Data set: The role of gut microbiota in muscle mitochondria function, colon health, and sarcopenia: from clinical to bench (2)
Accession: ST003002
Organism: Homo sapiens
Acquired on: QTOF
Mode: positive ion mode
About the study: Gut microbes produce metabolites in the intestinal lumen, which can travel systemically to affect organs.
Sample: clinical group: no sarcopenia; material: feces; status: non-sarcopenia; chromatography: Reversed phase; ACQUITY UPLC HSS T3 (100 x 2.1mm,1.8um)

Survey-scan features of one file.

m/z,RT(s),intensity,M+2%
468.389,628,4.5e2,-
455.312,628,4.4e2,-
746.560,628,3.7e2,-
321.242,628,2.9e2,-
319.224,628,2.8e2,-
479.313,629,7.4e2,-
414.298,629,6.2e2,-
366.299,629,5.3e2,-
358.332,629,3.6e2,-
559.395,629,3.4e2,-
425.339,629,3.3e2,-
501.354,629,1.4e3,-
352.321,629,3.6e2,-
473.345,629,2.9e2,-
533.380,630,5.0e2,-
447.319,630,3.7e2,-
741.385,631,6.1e2,-
357.279,632,9.7e2,-
497.325,632,3.2e2,-
480.368,633,1.4e3,-
469.328,633,3.8e2,-
427.303,634,6.4e2,-
405.345,634,8.1e2,-
446.328,634,4.9e2,-
383.363,635,8.7e2,-
702.534,635,7.4e2,-
403.236,635,3.6e2,-
350.305,635,1.1e3,-
375.304,635,3.6e2,-
331.225,636,1.0e3,-
615.486,636,9.1e2,-
277.216,636,5.6e2,-
345.300,636,5.6e2,-
425.339,636,4.0e2,-
467.326,636,5.4e2,-
658.509,637,1.6e3,-
352.321,637,1.3e3,-
412.288,637,8.2e2,-
423.362,637,5.3e2,-
481.363,637,3.3e2,-
459.345,637,3.2e2,-
571.460,637,1.1e3,-
374.303,637,1.0e3,-
458.327,637,4.2e2,-
578.413,638,1.1e3,-
529.889,638,3.9e2,-
107.967,638,3.9e2,-
556.435,638,1.0e3,-
575.412,638,7.4e2,-
619.438,638,5.9e2,-
424.364,638,5.0e2,-
612.181,638,2.8e2,-
651.602,639,8.1e2,-
398.304,639,6.2e2,-
94.041,639,4.9e2,-
600.466,641,3.1e2,-
295.263,642,6.8e2,-
283.174,642,4.1e2,-
532.389,642,3.3e2,-
531.386,643,1.1e3,-
561.372,643,4.2e2,-
584.422,643,3.6e2,-
205.143,643,3.3e2,-
380.315,644,1.6e3,-
185.115,644,8.7e2,-
441.372,644,2.3e2,-
239.149,645,5.0e2,-
461.362,646,6.7e2,-
644.492,646,2.4e2,-
560.368,646,1.4e3,-
227.125,646,1.3e3,-
195.122,646,5.7e2,-
151.096,646,5.5e2,-
485.323,646,3.6e2,-
350.326,647,8.4e2,-
355.281,647,6.6e2,-
340.284,647,3.8e2,-
661.295,647,3.1e2,-
675.554,647,3.3e2,-
459.346,648,4.6e2,-
469.328,649,3.4e2,-
372.347,649,4.8e2,-
469.398,650,2.8e2,-
366.337,651,3.4e2,-
702.536,651,2.5e2,-
328.285,652,5.2e2,-
397.379,652,6.0e2,-
354.300,653,1.2e3,-
600.416,653,1.6e3,-
409.378,653,5.5e2,-
431.355,653,3.0e2,-
87.044,654,8.6e2,-
443.314,655,1.3e3,-
611.184,655,8.3e2,-
612.182,655,6.3e2,-
623.285,655,5.7e2,-
445.366,656,2.9e2,-
531.274,656,1.7e3,-
548.300,656,9.8e2,-
494.383,656,8.1e2,-
499.338,657,3.6e2,-
279.232,657,1.1e3,-
357.279,657,1.0e3,-
610.183,658,1.5e3,-
428.316,658,1.1e3,-
547.339,658,1.2e3,-
429.330,658,7.1e2,-
654.331,659,1.3e3,-
637.304,659,6.6e2,-
413.340,659,4.4e2,-
659.286,659,1.2e3,-
457.348,659,3.8e2,-
471.343,660,4.5e2,-
485.322,660,3.5e2,-
685.436,661,4.7e2,-
517.394,661,4.6e2,-
559.395,661,3.8e2,-
531.386,661,4.3e2,-
600.416,661,4.0e2,-
533.381,661,3.4e2,-
540.391,661,2.6e2,-
548.241,662,9.7e2,-
353.266,662,3.2e2,-
483.380,662,6.3e2,-
575.411,662,4.0e2,-
549.248,663,9.8e2,-
357.300,664,5.6e2,-
402.298,665,4.7e2,-
561.407,665,3.3e2,-
535.302,666,5.8e2,-
499.339,666,1.2e3,-
399.308,666,4.5e2,-
513.320,666,4.4e2,-
633.455,666,4.2e2,-
512.415,666,2.8e2,-
628.498,667,1.1e3,-
459.346,667,8.9e2,-
427.356,667,3.3e2,-
315.289,667,4.4e2,-
364.342,668,8.1e2,-
349.273,668,1.6e3,-
381.297,668,5.8e2,-
545.402,669,6.2e2,-
589.429,669,4.5e2,-
279.232,669,3.2e2,-
672.523,669,5.1e2,-
380.316,669,4.7e2,-
610.183,670,1.1e3,-
386.362,670,4.8e2,-
612.182,670,4.3e2,-
130.159,670,4.0e2,-
563.264,670,3.9e2,-
441.372,671,4.9e2,-
356.316,671,4.8e2,-
481.364,671,4.4e2,-
424.364,671,3.4e2,-
501.375,672,8.9e2,-
585.476,672,4.2e2,-
417.300,673,8.4e2,-
379.282,673,6.2e2,-
584.472,674,1.2e3,-
536.277,674,4.9e2,-
483.381,674,1.4e3,-
443.388,674,5.6e2,-
460.341,674,4.2e2,-
664.456,674,4.0e2,-
425.376,675,5.6e2,-
427.357,675,3.4e2,-
482.405,675,8.3e2,-
438.378,675,5.8e2,-
584.261,676,6.1e2,-
107.967,676,2.6e2,-
354.336,676,4.5e2,-
502.380,676,2.9e2,-
376.318,676,2.8e2,-
526.430,677,8.0e2,-
614.482,677,4.8e2,-
590.448,677,4.6e2,-
600.417,677,4.3e2,-
239.148,677,3.0e2,-
568.468,677,7.4e2,-
195.122,677,3.7e2,-
328.321,677,2.9e2,-
424.363,677,2.5e2,-
457.349,678,1.4e3,-
408.368,679,1.2e3,-
413.324,679,9.6e2,-
130.108,679,3.3e2,-
364.342,679,4.2e2,-
556.441,679,2.6e2,-
470.332,680,5.1e2,-
399.308,680,3.3e2,-
281.247,681,4.1e2,-
382.332,681,3.7e2,-
469.329,681,1.6e3,-
313.274,681,1.4e3,-
335.255,681,1.4e3,-
429.335,681,6.4e2,-
330.300,682,5.7e2,-
512.414,682,3.6e2,-
